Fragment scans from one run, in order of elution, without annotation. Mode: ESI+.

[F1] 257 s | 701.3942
[mz=701.390 int=100.00]

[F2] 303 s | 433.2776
[mz=431.227 int=11.63 / mz=433.279 int=100.00]

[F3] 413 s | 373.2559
[mz=254.248 int=100.00 / mz=255.250 int=25.07 / mz=298.272 int=6.40 / mz=312.255 int=4.77 / mz=373.255 int=14.79]

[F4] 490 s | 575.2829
[mz=149.028 int=4.22 / mz=455.335 int=14.92 / mz=575.283 int=100.00]

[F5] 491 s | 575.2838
[mz=149.023 int=7.21 / mz=177.112 int=5.62 / mz=193.048 int=4.27 / mz=455.333 int=8.69 / mz=495.317 int=7.42 / mz=575.284 int=100.00]

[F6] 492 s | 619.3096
[mz=133.084 int=2.89 / mz=499.360 int=5.55 / mz=500.354 int=2.94 / mz=617.362 int=2.91 / mz=619.310 int=100.00]

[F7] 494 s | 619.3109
[mz=133.087 int=1.92 / mz=177.112 int=1.78 / mz=499.361 int=12.67 / mz=500.373 int=1.82 / mz=539.359 int=1.94 / mz=617.359 int=2.96 / mz=619.311 int=100.00]

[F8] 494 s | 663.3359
[mz=543.390 int=3.90 / mz=544.385 int=2.14 / mz=561.396 int=1.72 / mz=563.407 int=1.68 / mz=663.335 int=100.00]

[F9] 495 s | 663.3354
[mz=133.086 int=1.49 / mz=543.385 int=5.62 / mz=562.411 int=1.93 / mz=663.337 int=100.00]

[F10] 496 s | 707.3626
[mz=587.410 int=4.89 / mz=605.430 int=6.46 / mz=606.427 int=10.10 / mz=607.422 int=3.95 / mz=707.360 int=100.00]

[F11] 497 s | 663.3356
[mz=177.112 int=3.41 / mz=543.382 int=9.53 / mz=663.337 int=100.00]

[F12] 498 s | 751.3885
[mz=133.083 int=3.74 / mz=649.443 int=4.27 / mz=651.443 int=9.30 / mz=751.388 int=100.00]

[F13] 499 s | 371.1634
[mz=282.285 int=6.55 / mz=310.311 int=100.00 / mz=311.315 int=16.44 / mz=354.338 int=9.71 / mz=371.163 int=8.75]

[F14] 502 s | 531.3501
[mz=529.309 int=4.85 / mz=531.350 int=100.00]

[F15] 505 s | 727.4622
[mz=723.964 int=6.61 / mz=727.459 int=100.00]

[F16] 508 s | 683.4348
[mz=683.435 int=100.00]

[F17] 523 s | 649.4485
[mz=649.449 int=100.00]

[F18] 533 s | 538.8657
[mz=133.085 int=64.50 / mz=144.076 int=100.00 / mz=166.089 int=60.45 / mz=177.111 int=47.73 / mz=199.091 int=29.74 / mz=221.137 int=36.21 / mz=232.130 int=46.53 / mz=289.163 int=44.85 / mz=333.187 int=80.57 / mz=340.319 int=29.25 / mz=377.219 int=26.15 / mz=419.222 int=26.61 / mz=420.218 int=28.54]

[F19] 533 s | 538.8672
[mz=124.084 int=34.89 / mz=133.083 int=61.43 / mz=144.075 int=45.31 / mz=155.097 int=43.29 / mz=166.088 int=42.94 / mz=177.112 int=43.63 / mz=221.134 int=34.89 / mz=289.162 int=55.37 / mz=333.190 int=100.00 / mz=375.196 int=43.29 / mz=463.256 int=34.89]

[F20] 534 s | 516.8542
[mz=133.085 int=100.00 / mz=144.076 int=61.28 / mz=166.090 int=34.89 / mz=177.113 int=98.78 / mz=188.102 int=24.19 / mz=221.137 int=28.22 / mz=283.260 int=23.79 / mz=289.164 int=26.00 / mz=333.189 int=49.19 / mz=377.215 int=52.20 / mz=481.253 int=31.86]

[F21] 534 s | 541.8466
[mz=166.084 int=13.54 / mz=283.262 int=11.22 / mz=333.178 int=10.25 / mz=541.847 int=100.00]

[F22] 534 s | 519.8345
[mz=133.084 int=12.51 / mz=144.074 int=5.76 / mz=160.975 int=3.71 / mz=162.991 int=5.31 / mz=164.986 int=6.52 / mz=166.084 int=3.61 / mz=177.112 int=4.51 / mz=221.137 int=3.81 / mz=289.157 int=4.16 / mz=333.188 int=8.00 / mz=334.193 int=5.34 / mz=359.208 int=5.95 / mz=377.216 int=7.87 / mz=413.290 int=3.97 / mz=517.370 int=21.81 / mz=519.835 int=100.00]

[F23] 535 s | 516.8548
[mz=102.065 int=29.35 / mz=124.078 int=38.96 / mz=133.085 int=100.00 / mz=144.075 int=43.46 / mz=166.089 int=39.40 / mz=177.114 int=62.11 / mz=178.118 int=27.83 / mz=183.209 int=29.76 / mz=289.164 int=37.48 / mz=333.188 int=97.66 / mz=357.211 int=43.46 / mz=375.218 int=40.04 / mz=419.219 int=24.62]

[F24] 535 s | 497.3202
[mz=133.085 int=8.49 / mz=144.076 int=5.45 / mz=166.091 int=2.03 / mz=177.112 int=3.60 / mz=221.137 int=1.82 / mz=289.164 int=4.58 / mz=333.189 int=6.48 / mz=334.188 int=2.01 / mz=375.202 int=1.82 / mz=377.216 int=3.74 / mz=481.271 int=2.24 / mz=494.315 int=2.69 / mz=494.815 int=2.80 / mz=497.319 int=100.00]

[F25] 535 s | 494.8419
[mz=133.086 int=100.00 / mz=144.077 int=92.68 / mz=166.091 int=36.91 / mz=177.112 int=97.85 / mz=188.101 int=16.42 / mz=221.138 int=26.20 / mz=289.163 int=26.59 / mz=333.191 int=62.94 / mz=377.213 int=25.51 / mz=419.227 int=20.35 / mz=427.210 int=17.24 / mz=481.257 int=16.69]

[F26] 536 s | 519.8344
[mz=144.076 int=14.96 / mz=162.990 int=18.19 / mz=175.095 int=9.37 / mz=177.109 int=8.66 / mz=181.000 int=9.29 / mz=188.102 int=8.51 / mz=289.161 int=14.56 / mz=359.208 int=14.88 / mz=375.214 int=14.33 / mz=425.349 int=9.21 / mz=517.369 int=40.62 / mz=519.832 int=100.00]

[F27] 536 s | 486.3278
[mz=133.087 int=100.00 / mz=177.107 int=58.84 / mz=289.160 int=47.29 / mz=333.189 int=90.23 / mz=419.222 int=38.62 / mz=427.209 int=71.14]

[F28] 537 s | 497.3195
[mz=133.088 int=9.14 / mz=144.079 int=2.86 / mz=166.091 int=2.88 / mz=177.111 int=4.89 / mz=199.093 int=2.64 / mz=221.137 int=4.71 / mz=289.160 int=4.05 / mz=333.188 int=7.79 / mz=377.214 int=3.65 / mz=427.210 int=5.06 / mz=457.316 int=2.47 / mz=481.264 int=2.84 / mz=494.812 int=5.02 / mz=497.318 int=100.00]

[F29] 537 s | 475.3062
[mz=133.086 int=6.99 / mz=144.078 int=3.19 / mz=177.111 int=3.27 / mz=289.161 int=2.73 / mz=333.186 int=4.40 / mz=375.214 int=3.90 / mz=377.216 int=5.69 / mz=413.287 int=2.69 / mz=419.224 int=2.28 / mz=472.286 int=2.54 / mz=473.342 int=11.67 / mz=475.305 int=100.00]

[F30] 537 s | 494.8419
[mz=133.085 int=97.12 / mz=144.076 int=88.43 / mz=177.111 int=100.00 / mz=221.138 int=47.83 / mz=289.166 int=85.50 / mz=333.191 int=60.16 / mz=377.217 int=42.04 / mz=419.221 int=38.04 / mz=427.211 int=72.46]

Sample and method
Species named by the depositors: Homo sapiens
Mass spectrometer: maXis
Preparation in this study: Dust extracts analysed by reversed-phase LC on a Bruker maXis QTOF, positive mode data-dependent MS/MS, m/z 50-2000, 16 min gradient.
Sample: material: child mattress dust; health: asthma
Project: Mattress Dust
Accession: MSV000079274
